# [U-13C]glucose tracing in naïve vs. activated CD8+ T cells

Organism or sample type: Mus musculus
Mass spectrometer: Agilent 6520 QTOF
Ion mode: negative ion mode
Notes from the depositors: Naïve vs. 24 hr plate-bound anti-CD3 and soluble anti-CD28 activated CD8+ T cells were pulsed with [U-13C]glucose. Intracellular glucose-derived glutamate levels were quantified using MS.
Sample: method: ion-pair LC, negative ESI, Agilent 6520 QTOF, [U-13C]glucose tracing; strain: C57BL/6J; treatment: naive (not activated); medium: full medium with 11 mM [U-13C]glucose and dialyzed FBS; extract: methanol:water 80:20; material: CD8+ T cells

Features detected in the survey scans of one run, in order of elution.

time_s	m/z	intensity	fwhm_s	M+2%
240	195.811	1.6e3	6	-
240	313.018	1.2e3	2	-
240	331.017	1.7e3	2	-
240	345.013	1.6e3	3	-
240	321.011	1.4e3	6	-
240	383.016	1.3e3	2	-
240	515.031	1.2e3	8	-
240	188.055	1.2e3	4	-
240	275.004	1.1e3	3	-
241	319.010	1.8e3	5	-
241	193.009	1.4e3	3	-
241	403.016	1.3e3	9	-
241	499.024	1.3e3	8	-
241	181.003	1.2e3	2	-
241	579.025	1.1e3	2	-
241	105.019	3.1e3	8	-
241	309.009	1.5e3	2	-
241	397.021	1.4e3	6	-
241	279.004	1.3e3	3	-
241	213.009	1.3e3	6	-
241	239.010	1.2e3	4	-
241	509.029	1.2e3	8	-
241	183.001	1.1e3	7	-
241	523.030	1.1e3	2	-
241	187.046	2.8e3	6	-
241	145.010	2.3e3	3	-
241	197.809	1.7e3	6	-
241	391.014	1.5e3	7	-
241	407.018	1.4e3	8	-
241	445.024	1.3e3	5	-
241	425.022	1.3e3	1	-
241	213.071	1.2e3	6	-
241	631.012	1.1e3	5	-
241	281.014	1.4e3	2	-
241	577.040	1.2e3	2	-
241	443.017	1.2e3	3	-
241	140.983	1.2e3	2	-
241	525.028	1.1e3	10	-
242	245.002	1.9e3	7	-
242	220.998	1.7e3	7	-
242	419.022	1.4e3	8	-
242	351.018	1.4e3	2	-
242	200.995	1.3e3	7	-
242	271.009	1.3e3	4	-
242	545.026	1.2e3	6	-
242	313.016	1.2e3	6	-
242	285.130	1.7e3	3	-
242	359.015	1.4e3	4	-
242	511.023	1.1e3	1	-
242	229.008	1.1e3	3	-
242	357.009	1.2e3	3	-
243	285.007	2.2e3	6	-
243	345.019	1.5e3	2	-
243	453.018	1.1e3	4	-
243	349.016	1.9e3	7	-
243	431.021	1.7e3	8	-
243	176.999	1.7e3	5	-
243	230.058	1.7e3	3	-
243	117.014	1.6e3	3	-
243	333.020	1.3e3	3	-
243	581.008	1.1e3	6	-
243	385.010	1.4e3	9	-
243	411.022	1.3e3	3	-
243	397.012	1.3e3	2	-
243	365.016	1.2e3	5	-
243	527.037	1.2e3	3	-
243	549.022	1.1e3	2	-
243	453.023	1.1e3	5	-
243	331.017	1.7e3	2	-
243	323.012	1.5e3	4	-
243	527.027	1.4e3	7	-
243	429.025	1.3e3	4	-
243	237.006	1.2e3	2	-
243	248.998	1.7e3	1	-
243	277.004	1.5e3	5	-
243	447.017	1.3e3	2	-
243	207.008	1.2e3	4	-
244	175.025	3.0e3	2	-
244	379.017	1.3e3	6	-
244	281.013	1.3e3	1	-
244	189.047	1.2e3	2	-
244	249.155	1.2e3	1	-
244	213.005	1.1e3	4	-
244	184.072	1.6e3	9	-
244	283.013	1.3e3	4	-
244	347.014	1.1e3	6	-
244	523.033	1.1e3	2	-
244	319.008	1.4e3	5	-
244	303.009	1.4e3	3	-
244	327.013	1.3e3	2	-
244	251.008	1.1e3	1	-
244	307.007	1.6e3	5	-
244	140.985	1.3e3	3	-
244	357.015	1.2e3	3	-
244	451.019	1.1e3	3	-
245	359.010	1.4e3	5	-
245	269.006	1.3e3	4	-
245	205.053	1.3e3	3	-
245	245.986	1.5e3	6	-
245	387.026	1.2e3	2	-
246	267.092	1.9e3	2	-
246	289.017	1.1e3	6	-
246	425.017	1.1e3	7	-
246	395.012	1.1e3	6	-
246	187.044	1.2e3	1	-
247	241.901	1.1e3	4	-
247	233.049	2.2e3	6	-
247	245.897	1.2e3	7	-
248	146.967	1.7e3	5	-
248	341.012	1.1e3	5	-
248	243.901	3.0e3	6	-
248	69.068	1.2e3	1	-
249	194.991	1.2e3	6	-
249	285.004	1.1e3	2	-
249	245.000	1.1e3	2	-
250	245.987	1.5e3	5	-
250	207.012	1.2e3	2	-
252	371.058	1.2e3	4	-
253	223.096	1.4e3	1	-
254	353.048	1.9e3	5	-
254	134.018	1.3e3	10	-
254	248.980	1.2e3	2	-
254	239.062	1.3e3	2	-
254	188.042	1.2e3	2	-
255	245.987	1.1e3	7	-
257	145.013	1.2e3	2	-
257	146.966	1.7e3	4	-
257	457.243	1.5e3	4	-
258	241.901	1.3e3	4	-
258	175.026	2.1e3	3	-
258	171.010	1.4e3	3	-
258	110.975	2.0e3	3	-
258	111.005	1.2e3	1	-
259	129.019	3.1e3	3	-
259	435.258	1.5e3	6	-
260	156.997	1.6e3	3	-
260	156.964	2.0e3	1	-
261	272.123	2.4e3	4	-
261	194.998	1.1e3	2	-
261	154.966	3.3e3	2	-
261	287.146	2.7e3	5	-
261	351.033	1.7e3	1	-
261	154.996	1.7e3	1	-
261	175.032	1.8e3	2	-
261	144.994	1.6e3	11	-
261	100.933	1.6e3	6	-
261	274.130	2.9e3	8	-
261	280.137	2.0e3	7	-
261	161.009	1.5e3	6	-
262	117.019	3.5e3	5	-
262	114.992	2.1e3	26	-
262	136.993	1.6e3	2	-
262	277.002	1.1e3	7	-
262	482.300	2.2e3	2	-
262	175.026	1.6e3	5	-
262	194.993	1.5e3	7	-
262	296.989	1.9e3	8	-
262	311.172	1.4e3	11	-
263	528.281	2.0e3	6	-
263	134.865	1.2e3	12	-
263	248.987	1.1e3	1	-
264	244.999	1.1e3	8	-
264	379.148	2.1e3	2	-
265	259.005	1.3e3	7	-
265	200.989	1.6e3	2	-
265	309.005	1.2e3	12	-
265	547.270	1.1e3	8	-
266	259.113	2.2e3	8	-
266	189.035	1.2e3	8	-
266	182.990	1.1e3	11	-
267	191.055	3.0e3	11	-
268	966.020	2.2e3	7	-
268	325.187	1.4e3	8	-
269	197.808	1.8e3	7	-
269	195.810	1.7e3	5	-
269	132.867	1.5e3	11	-
270	194.992	1.2e3	5	-
270	296.985	1.9e3	32	-
270	163.060	1.2e3	10	-
270	194.012	1.5e3	2	-
270	965.999	2.5e3	3	-
271	122.976	2.5e3	14	-
271	185.011	1.6e3	3	-
272	181.071	1.2e3	5	-
272	228.996	2.1e3	3	-
272	178.815	1.2e3	3	-
273	140.986	2.3e3	3	-
273	311.173	1.2e3	2	-
273	305.016	3.5e3	2	-
274	224.762	2.2e3	3	-
275	222.764	2.5e3	5	-
275	250.737	1.1e3	2	-
275	78.918	1.4e3	4	-
275	80.916	1.5e3	4	-
276	999.922	1.5e3	4	103
276	285.707	1.3e3	2	-
276	220.766	1.2e3	4	-
277	524.336	1.2e3	3	-
277	228.993	2.1e3	5	-
277	294.989	1.3e3	5	-
